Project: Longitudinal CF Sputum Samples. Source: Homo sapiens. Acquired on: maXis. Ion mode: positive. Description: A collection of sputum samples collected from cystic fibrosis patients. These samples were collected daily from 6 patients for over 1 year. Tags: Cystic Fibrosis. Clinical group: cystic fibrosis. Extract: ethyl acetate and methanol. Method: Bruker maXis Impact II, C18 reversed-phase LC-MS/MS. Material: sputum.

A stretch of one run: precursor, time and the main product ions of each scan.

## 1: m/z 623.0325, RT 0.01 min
	623.028	955
	558.014	427
	541.015	144
	540.005	999
	477.989	333
	475.992	273
	456.993	76
	455.992	224
	415.975	180
	413.968	119
	393.970	305
	373.965	99
	354.944	78
	352.961	76
	331.951	248
	309.955	77
	269.937	149
	206.976	80
	204.981	82

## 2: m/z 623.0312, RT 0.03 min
	623.030	973
	558.024	263
	541.004	108
	540.005	999
	477.993	481
	476.001	174
	455.987	208
	415.969	138
	413.975	93
	393.973	182
	373.965	97
	353.958	67
	351.961	110
	331.952	99
	287.955	102

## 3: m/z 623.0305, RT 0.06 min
	623.030	999
	558.015	207
	541.004	80
	540.005	825
	477.988	327
	475.996	93
	455.990	292
	413.978	117
	393.970	89
	331.949	116

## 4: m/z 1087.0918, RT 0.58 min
	924.009	35
	923.014	232
	922.144	33
	922.009	999
	166.086	100

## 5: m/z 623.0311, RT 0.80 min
	623.037	957
	558.020	295
	541.011	133
	540.004	999
	477.992	430
	475.988	255
	457.991	170
	415.970	190
	393.972	136
	383.216	100
	129.106	107

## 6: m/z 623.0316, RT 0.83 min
	623.030	999
	558.021	246
	540.008	804
	477.991	332
	475.994	234
	468.404	86
	455.984	128
	415.972	98
	413.979	188
	393.967	213
	333.955	85
	269.934	85
	231.097	128
	203.104	112

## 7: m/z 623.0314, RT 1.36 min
	623.031	999
	559.015	41
	558.058	56
	558.010	144
	540.007	540
	478.992	54
	477.988	251
	475.990	176
	457.969	36
	457.091	38
	456.986	40
	455.991	89
	415.977	84
	413.977	94
	408.157	38
	396.953	49
	393.979	104
	358.183	37
	351.964	47
	331.956	108
	329.969	35
	291.937	37
	288.933	43
	287.943	45
	269.933	64
	267.941	56
	206.972	34
	204.975	36

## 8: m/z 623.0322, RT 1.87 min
	623.029	770
	559.020	116
	558.014	288
	541.010	238
	540.084	55
	540.005	999
	520.010	81
	477.986	328
	475.994	154
	457.984	83
	456.982	62
	456.020	94
	455.983	244
	416.958	54
	416.069	55
	415.977	130
	413.971	64
	411.990	104
	393.964	191
	391.978	75
	352.952	108
	351.953	89
	336.952	82
	331.955	82
	329.949	66
	289.949	78
	266.996	55
	266.070	57

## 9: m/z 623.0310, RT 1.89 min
	623.030	999
	558.017	318
	541.002	97
	540.007	965
	519.995	56
	479.979	65
	479.000	79
	477.988	540
	475.999	131
	455.988	293
	433.985	88
	415.973	181
	415.029	59
	414.998	60
	413.977	198
	395.978	59
	394.971	63
	393.970	264
	356.114	53
	351.955	97
	333.949	70
	331.952	192
	327.962	57
	291.935	63
	274.935	103
	265.949	55
	235.199	53
	205.972	53

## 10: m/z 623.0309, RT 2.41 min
	623.033	999
	558.014	198
	551.564	69
	542.005	74
	541.001	101
	540.087	66
	540.006	818
	506.194	63
	500.819	83
	477.987	255
	476.997	85
	476.000	174
	457.977	67
	415.967	151
	413.999	61
	411.982	83
	393.973	80
	372.962	60
	351.960	70
	349.959	71
	317.101	65
	309.950	82
	290.011	106
	289.948	64
	288.928	73
	208.963	70
	203.096	66
	174.061	56

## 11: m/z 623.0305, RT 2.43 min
	623.033	999
	558.993	57
	558.021	148
	541.011	60
	540.008	855
	528.503	76
	479.014	63
	477.990	425
	475.992	99
	464.726	59
	461.217	61
	455.995	84
	416.955	67
	415.974	133
	413.979	118
	393.970	228
	378.430	61
	353.951	81
	338.052	76
	333.948	155
	331.952	70
	329.969	85
	221.093	80
	173.131	70
	167.999	83
	167.936	76
	119.088	62
	105.983	60

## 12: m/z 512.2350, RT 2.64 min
	509.275	106
	507.983	77
	507.733	184
	507.479	188
	483.710	86
	471.713	77
	458.680	104
	454.227	145
	439.156	204
	341.148	77
	275.124	114
	268.164	181
	267.110	345
	266.156	159
	258.104	84
	256.131	90
	249.097	113
	244.099	94
	239.118	232
	217.118	105
	199.106	93
	194.092	103
	159.077	109
	155.082	99
	129.100	96
	117.073	113
	116.071	999
	110.071	976

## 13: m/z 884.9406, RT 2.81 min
	884.935	173
	882.389	95
	881.117	55
	880.709	69
	880.175	72
	878.385	75
	867.361	69
	854.356	56
	839.287	56
	764.718	57
	683.263	57
	660.857	59
	649.226	58
	598.281	56
	581.773	56
	581.263	67
	568.298	75
	484.218	193
	470.231	56
	464.757	87
	444.212	69
	435.691	70
	332.179	62
	331.160	218
	325.152	57
	244.127	999
	152.062	53
	116.066	56

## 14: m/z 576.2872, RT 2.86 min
	576.282	999
	574.274	135
	480.220	90
	446.150	88
	399.224	97
	371.155	120
	348.167	286
	344.123	137
	331.127	89
	301.113	143
	259.102	107
	245.097	105
	244.162	91
	243.134	135
	231.057	91
	230.149	126
	229.155	445
	229.116	304
	215.137	273
	203.100	154
	203.064	107
	201.122	120
	197.128	98
	147.111	87
	147.074	93
	136.080	136
	120.078	102
	86.096	121

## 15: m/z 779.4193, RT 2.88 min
	779.414	999
	777.472	60
	777.361	224
	777.317	130
	776.349	172
	776.308	66
	761.367	63
	761.332	67
	756.940	65
	719.077	76
	698.096	58
	658.276	80
	620.303	70
	610.237	71
	605.234	99
	535.769	61
	522.218	57
	515.253	66
	505.234	144
	493.926	58
	420.653	57
	420.230	57
	384.213	79
	364.148	57
	302.143	61
	204.091	115
	201.154	63
	116.068	84

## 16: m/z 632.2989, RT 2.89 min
	630.313	816
	630.230	263
	629.395	257
	629.334	384
	612.294	434
	586.461	261
	515.244	999
	511.727	279
	511.210	236
	499.233	255
	497.235	388
	487.268	302
	484.217	283
	413.195	251
	402.157	235
	363.159	494
	345.136	255
	340.154	248
	336.170	267
	259.102	409
	256.104	252
	243.138	304
	243.104	230
	229.156	863
	228.133	392
	215.135	444
	203.102	922
	129.099	425

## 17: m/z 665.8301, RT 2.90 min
	665.826	999
	664.312	315
	663.302	152
	663.274	116
	663.228	114
	662.306	141
	651.351	240
	609.318	132
	576.278	218
	569.033	247
	554.286	195
	552.025	227
	551.522	138
	545.026	187
	543.785	118
	527.759	148
	482.914	112
	480.276	122
	457.244	152
	439.227	248
	408.737	115
	360.188	335
	342.090	119
	326.171	131
	264.161	121
	263.141	237
	230.115	186
	129.100	143

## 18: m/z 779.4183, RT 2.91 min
	779.417	999
	777.405	211
	777.346	162
	776.419	241
	776.351	180
	766.374	125
	763.322	136
	754.552	114
	718.744	127
	717.843	109
	700.031	111
	680.791	112
	670.678	106
	660.289	139
	616.218	110
	596.322	105
	596.247	113
	569.556	114
	552.252	118
	548.788	139
	539.212	144
	536.242	121
	500.235	125
	494.008	117
	474.803	111
	348.140	113
	306.103	105
	241.085	109

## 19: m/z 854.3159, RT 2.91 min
	854.309	999
	852.465	151
	851.407	104
	850.424	119
	689.234	363
	687.586	107
	672.221	211
	671.227	123
	651.307	90
	649.803	87
	647.329	90
	578.200	282
	561.174	279
	543.165	229
	525.321	97
	517.193	100
	510.219	130
	493.223	123
	432.133	218
	423.189	105
	406.162	112
	345.131	123
	332.703	87
	294.144	277
	277.116	173
	276.141	173
	274.090	93
	230.082	125

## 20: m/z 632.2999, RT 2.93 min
	630.357	348
	614.311	135
	586.258	155
	575.786	117
	569.248	125
	561.723	124
	533.270	107
	533.188	122
	515.238	122
	490.495	120
	477.248	165
	476.252	220
	448.251	137
	446.253	124
	430.144	142
	423.715	166
	363.165	138
	351.180	115
	326.166	104
	266.116	154
	263.137	135
	244.089	128
	240.132	111
	215.137	287
	203.103	999
	129.107	104
	120.078	110
	116.069	133

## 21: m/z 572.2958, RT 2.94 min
	556.271	161
	512.754	193
	507.265	207
	465.214	306
	464.722	416
	457.226	257
	456.199	168
	444.212	204
	416.195	390
	350.187	156
	345.141	189
	340.189	163
	330.163	180
	327.134	225
	292.147	250
	291.141	309
	245.159	153
	245.079	212
	231.098	240
	229.155	999
	226.085	161
	216.135	169
	215.140	275
	214.118	165
	203.103	187
	169.133	164
	136.076	247
	132.103	219

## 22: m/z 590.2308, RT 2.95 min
	388.100	622
	370.083	149
	360.101	160
	345.106	160
	342.090	461
	324.083	171
	273.072	818
	246.080	173
	235.111	152
	231.060	999
	229.119	188
	228.134	223
	215.138	195
	215.105	158
	212.105	200
	203.066	774
	201.124	290
	200.140	167
	197.129	185
	187.107	440
	185.056	298
	183.112	164
	158.045	661
	136.073	244
	129.102	293
	110.069	168
	88.038	460
	86.097	168

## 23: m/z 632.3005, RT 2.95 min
	630.361	402
	630.313	233
	551.273	140
	546.664	136
	534.270	224
	533.267	190
	508.697	151
	502.202	158
	497.234	186
	476.261	342
	452.715	140
	449.690	153
	448.253	223
	430.149	224
	390.196	142
	384.149	215
	363.163	377
	344.155	159
	335.172	250
	301.107	206
	266.118	186
	259.095	159
	243.132	145
	203.101	999
	201.087	144
	136.071	178
	129.105	135
	116.069	157

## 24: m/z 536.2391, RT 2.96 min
	534.259	368
	533.263	272
	528.013	192
	518.216	224
	503.246	264
	495.262	250
	488.236	192
	460.249	272
	419.155	478
	416.716	173
	364.152	579
	291.141	326
	247.074	608
	243.130	218
	235.108	277
	233.113	364
	229.118	243
	227.065	398
	215.140	174
	205.101	228
	201.121	214
	187.111	253
	182.076	180
	173.093	999
	167.050	165
	129.102	958
	120.084	186
	86.099	197

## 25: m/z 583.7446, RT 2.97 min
	581.777	115
	581.336	261
	580.559	95
	575.222	98
	569.161	97
	543.229	111
	492.295	102
	478.761	98
	472.245	115
	379.207	203
	365.182	112
	363.187	114
	360.184	118
	342.182	102
	313.182	104
	300.156	100
	251.151	273
	246.154	102
	244.164	100
	243.111	375
	216.094	110
	215.138	999
	212.102	105
	201.122	151
	155.090	101
	118.084	104
	116.070	158
	110.074	97

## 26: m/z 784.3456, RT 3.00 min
	784.338	256
	781.319	141
	767.318	118
	694.691	117
	670.281	186
	669.283	999
	652.255	193
	641.295	108
	606.275	108
	600.262	144
	580.251	108
	557.197	130
	556.194	122
	540.227	126
	540.170	118
	528.206	150
	509.236	162
	441.243	116
	440.253	235
	440.214	129
	423.225	177
	343.191	119
	341.173	108
	326.186	223
	325.188	167
	229.152	126
	212.100	200
	204.084	129

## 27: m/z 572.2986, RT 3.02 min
	572.305	127
	543.276	170
	521.260	132
	507.763	154
	507.271	228
	465.220	92
	464.719	300
	456.714	89
	456.216	138
	455.708	84
	447.201	135
	443.225	114
	442.227	201
	399.185	102
	314.182	89
	313.192	123
	292.147	241
	291.144	999
	245.079	127
	231.093	288
	230.116	105
	229.152	390
	215.139	151
	214.117	92
	203.100	216
	185.087	132
	183.151	133
	136.071	102

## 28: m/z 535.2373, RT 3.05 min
	532.247	111
	503.490	121
	498.738	136
	459.505	129
	452.245	113
	448.227	126
	447.871	328
	441.415	111
	439.204	121
	396.218	111
	291.143	269
	290.146	113
	283.132	122
	263.138	164
	263.100	330
	243.131	223
	236.113	197
	235.107	999
	227.064	155
	197.131	132
	182.078	117
	175.086	113
	155.081	224
	147.113	118
	130.051	125
	129.102	124
	120.081	326
	110.072	263

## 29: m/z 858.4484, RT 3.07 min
	858.443	999
	855.368	65
	855.324	46
	842.027	45
	840.320	47
	834.420	41
	810.201	48
	791.012	45
	748.242	39
	745.286	41
	738.814	49
	731.727	39
	703.780	49
	702.352	41
	690.398	44
	676.900	42
	665.835	70
	634.281	40
	615.265	47
	597.134	40
	562.270	51
	507.262	48
	423.160	47
	394.743	40
	326.152	42
	304.122	39
	263.140	49
	72.082	40

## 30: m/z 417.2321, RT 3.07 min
	326.150	142
	310.162	180
	305.171	204
	284.127	174
	250.082	267
	245.085	155
	239.113	160
	217.078	232
	209.100	156
	201.122	999
	187.141	548
	185.104	162
	181.100	151
	155.089	187
	155.042	277
	143.116	254
	133.084	169
	127.052	440
	120.082	422
	117.067	151
	115.089	150
	112.086	152
	110.069	322
	101.072	182
	93.044	171
	86.098	224
	84.081	141
	84.042	144

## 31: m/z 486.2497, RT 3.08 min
	480.242	180
	422.736	181
	405.213	193
	374.233	249
	361.156	175
	358.156	171
	306.123	192
	287.132	290
	263.106	287
	262.082	242
	260.154	251
	259.091	253
	244.098	223
	243.130	310
	243.105	187
	242.146	206
	231.092	175
	229.155	177
	229.118	999
	228.128	218
	215.144	217
	202.082	210
	201.123	721
	166.085	383
	147.075	271
	132.101	320
	129.102	161
	120.079	416

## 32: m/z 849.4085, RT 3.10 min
	849.406	999
	847.390	39
	831.425	56
	808.001	205
	776.142	42
	770.735	38
	690.222	38
	679.383	39
	661.299	54
	639.304	48
	621.288	41
	569.025	43
	560.243	66
	549.849	46
	545.170	41
	528.218	40
	503.247	73
	502.249	294
	480.253	43
	380.286	38
	348.166	151
	290.170	55
	274.103	49
	245.120	36
	231.166	35
	229.153	93
	205.086	46
	183.115	38

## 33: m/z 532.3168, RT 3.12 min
	532.310	999
	530.272	714
	527.505	390
	477.208	188
	464.183	172
	459.500	215
	457.295	292
	456.292	690
	447.871	249
	401.193	220
	273.133	275
	272.164	212
	263.138	307
	263.109	171
	235.106	564
	230.149	173
	229.153	315
	227.064	305
	215.138	299
	213.084	175
	209.096	221
	201.116	268
	185.130	189
	185.086	178
	173.091	180
	129.100	328
	120.082	224
	102.055	219

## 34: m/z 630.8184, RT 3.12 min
	630.826	202
	629.275	62
	628.976	102
	628.347	144
	628.254	79
	627.883	68
	624.286	63
	614.777	58
	614.309	59
	596.284	71
	547.945	60
	489.689	57
	482.222	67
	372.176	118
	335.132	62
	258.105	72
	244.124	65
	243.133	152
	229.155	59
	229.127	61
	227.170	62
	216.144	171
	215.139	999
	203.105	123
	187.106	81
	172.069	65
	169.133	95
	132.100	76

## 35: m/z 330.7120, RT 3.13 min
	285.200	293
	271.176	220
	270.226	124
	268.176	522
	263.141	207
	257.090	192
	250.159	168
	241.137	123
	232.138	389
	215.135	181
	215.079	156
	201.119	208
	197.103	142
	191.143	150
	175.120	162
	174.132	147
	158.110	175
	157.108	999
	147.110	165
	140.081	155
	129.102	675
	120.080	599
	115.085	148
	113.070	186
	112.088	191
	110.095	157
	110.070	118
	86.101	263

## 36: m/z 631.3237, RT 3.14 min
	631.325	301
	629.810	87
	629.652	87
	629.338	97
	613.319	90
	597.728	104
	501.243	88
	497.678	88
	492.188	93
	482.219	120
	448.254	89
	445.224	144
	442.223	92
	372.174	184
	363.175	101
	353.186	118
	284.196	93
	258.145	102
	244.092	129
	240.098	90
	229.154	94
	215.139	999
	203.139	87
	203.099	150
	201.121	107
	187.110	113
	173.090	88
	129.102	104

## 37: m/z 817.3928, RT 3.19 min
	817.388	222
	814.360	53
	728.342	66
	641.307	85
	605.233	50
	516.260	96
	503.255	58
	477.175	54
	416.179	83
	415.217	61
	405.179	51
	404.186	110
	403.181	999
	402.203	49
	401.207	206
	385.166	59
	314.134	50
	302.133	227
	288.120	46
	284.124	179
	244.127	57
	230.109	61
	228.106	61
	227.103	142
	215.138	48
	204.095	49
	182.078	49
	155.119	61

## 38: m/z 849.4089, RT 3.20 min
	849.411	999
	832.399	20
	831.402	33
	808.005	24
	719.320	13
	718.312	31
	662.296	19
	661.293	64
	643.275	23
	640.310	15
	639.302	37
	621.299	26
	561.249	17
	560.243	49
	503.248	62
	502.251	307
	484.243	22
	405.194	13
	389.166	15
	371.157	14
	349.168	42
	348.165	219
	320.171	20
	314.136	34
	235.113	13
	213.089	24
	189.127	12
	110.072	22

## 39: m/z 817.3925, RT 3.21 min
	817.392	400
	815.380	170
	814.350	87
	813.472	95
	728.349	111
	663.360	121
	636.320	101
	517.267	116
	421.175	95
	416.179	112
	404.187	241
	403.181	999
	401.203	488
	385.179	122
	355.168	87
	314.140	96
	313.116	118
	302.132	280
	284.122	148
	280.140	89
	230.112	97
	229.151	129
	229.116	133
	227.102	193
	202.120	95
	187.087	104
	136.075	95
	129.063	88

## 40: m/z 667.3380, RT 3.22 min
	665.361	64
	664.385	73
	664.329	94
	569.763	69
	535.211	76
	457.235	65
	389.141	55
	372.143	71
	360.200	69
	343.196	70
	325.152	215
	323.143	58
	298.136	55
	297.157	461
	279.098	85
	257.132	82
	244.089	65
	231.115	154
	230.157	80
	230.113	999
	211.142	68
	205.098	55
	199.183	65
	199.073	55
	187.066	87
	159.076	70
	132.101	106
	120.084	69

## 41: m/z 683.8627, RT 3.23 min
	683.861	999
	682.227	65
	682.010	57
	681.396	62
	681.343	62
	675.358	132
	674.374	158
	663.320	71
	621.257	49
	618.311	132
	594.641	46
	552.225	48
	543.265	77
	502.259	55
	483.216	98
	471.298	69
	465.215	61
	369.177	57
	368.193	49
	325.152	50
	311.149	48
	261.159	47
	233.147	100
	231.099	48
	229.153	154
	201.121	70
	187.113	60
	120.082	47

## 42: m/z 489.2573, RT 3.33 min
	410.194	162
	322.138	142
	312.166	171
	245.076	250
	244.089	309
	242.148	236
	235.114	206
	229.119	163
	226.118	203
	226.086	142
	219.083	139
	217.081	985
	216.110	238
	215.137	265
	209.056	146
	201.123	999
	199.070	187
	188.074	139
	185.053	237
	183.110	224
	173.128	139
	170.060	247
	136.073	267
	133.062	257
	129.104	171
	110.069	203
	101.071	264
	86.095	258

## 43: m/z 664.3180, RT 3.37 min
	664.315	999
	662.345	222
	661.352	182
	582.282	325
	581.774	608
	573.265	169
	572.754	164
	567.781	214
	559.279	180
	520.244	146
	517.248	286
	508.743	342
	503.259	197
	488.736	197
	480.214	163
	352.148	200
	308.172	163
	297.120	157
	286.179	177
	277.118	675
	263.144	209
	215.139	241
	215.112	175
	187.074	303
	166.085	615
	166.055	159
	159.077	237
	120.082	224

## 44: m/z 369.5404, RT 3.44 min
	364.241	217
	355.716	116
	355.281	99
	325.222	121
	305.179	147
	292.704	119
	291.681	103
	284.170	136
	284.126	124
	279.188	97
	268.177	148
	254.185	132
	244.094	129
	227.152	160
	170.058	238
	166.085	417
	160.099	123
	159.092	999
	157.107	210
	156.077	107
	141.100	105
	132.079	138
	131.068	112
	130.064	422
	129.102	201
	120.079	717
	110.072	137
	103.053	113

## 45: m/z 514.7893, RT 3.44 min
	513.243	194
	512.317	178
	505.736	175
	497.291	152
	460.250	166
	455.221	143
	432.742	157
	423.258	154
	357.180	245
	340.181	156
	312.144	162
	296.842	157
	286.175	159
	286.141	254
	268.120	185
	243.132	423
	236.109	145
	231.173	180
	229.150	247
	217.113	154
	215.139	999
	187.146	250
	173.129	343
	166.083	146
	159.094	173
	129.105	361
	120.082	228
	86.095	418

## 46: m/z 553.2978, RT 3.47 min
	551.778	95
	550.298	88
	496.361	89
	471.270	74
	438.235	212
	410.243	166
	371.222	133
	343.235	92
	326.156	100
	325.149	999
	297.155	465
	277.154	90
	258.144	217
	233.148	128
	230.156	91
	229.162	101
	229.116	85
	226.082	75
	218.149	102
	215.137	81
	201.122	148
	199.182	76
	197.130	106
	187.141	102
	187.107	76
	129.098	96
	120.077	135
	86.095	71

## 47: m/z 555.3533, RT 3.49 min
	555.353	999
	553.810	65
	552.276	54
	496.361	76
	438.237	248
	410.240	59
	371.227	55
	326.151	105
	325.150	512
	313.157	56
	298.158	110
	297.153	298
	285.127	66
	258.141	164
	242.149	59
	229.153	203
	218.152	84
	215.141	73
	211.143	63
	200.140	53
	182.081	56
	147.114	128
	136.077	76
	131.082	57
	130.086	76
	129.102	71
	120.082	130
	84.082	55

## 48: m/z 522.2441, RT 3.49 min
	503.274	195
	279.173	215
	260.107	870
	227.105	216
	226.083	224
	215.140	245
	203.085	999
	201.123	540
	197.125	330
	189.066	283
	175.091	762
	173.126	419
	169.095	226
	167.093	185
	159.085	188
	150.058	219
	143.117	967
	139.048	194
	136.073	202
	132.105	237
	130.085	209
	129.102	360
	127.086	445
	120.078	267
	110.074	217
	104.053	296
	102.055	188
	86.097	229

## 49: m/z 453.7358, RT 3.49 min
	451.231	264
	424.205	149
	417.240	277
	394.182	146
	390.185	169
	367.138	185
	343.159	259
	302.136	251
	281.114	215
	278.151	178
	263.105	243
	243.134	322
	233.112	180
	230.074	353
	229.155	999
	227.107	165
	217.076	180
	202.079	235
	201.124	450
	185.052	179
	184.073	141
	183.145	179
	159.093	287
	136.078	198
	130.085	162
	120.081	564
	102.054	149
	86.095	179

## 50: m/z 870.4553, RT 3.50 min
	870.454	908
	740.365	154
	739.360	445
	738.252	76
	722.357	96
	721.356	186
	711.376	112
	642.295	84
	641.294	77
	640.287	261
	629.329	353
	628.330	999
	622.287	88
	513.262	143
	511.246	98
	497.240	212
	494.216	101
	399.180	81
	398.168	356
	340.150	84
	292.091	94
	285.155	77
	274.091	80
	272.157	98
	227.103	98
	217.126	78
	204.081	124
	120.080	160

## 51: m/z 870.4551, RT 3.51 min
	870.451	966
	867.449	91
	852.433	126
	740.359	226
	739.362	393
	722.340	75
	721.345	239
	711.359	150
	641.295	149
	640.293	332
	630.337	71
	629.331	426
	628.328	999
	623.279	136
	622.280	183
	610.308	81
	529.262	95
	512.248	87
	511.246	176
	497.239	190
	469.244	83
	462.196	82
	398.166	465
	370.168	87
	301.112	89
	287.136	173
	270.109	133
	217.080	71
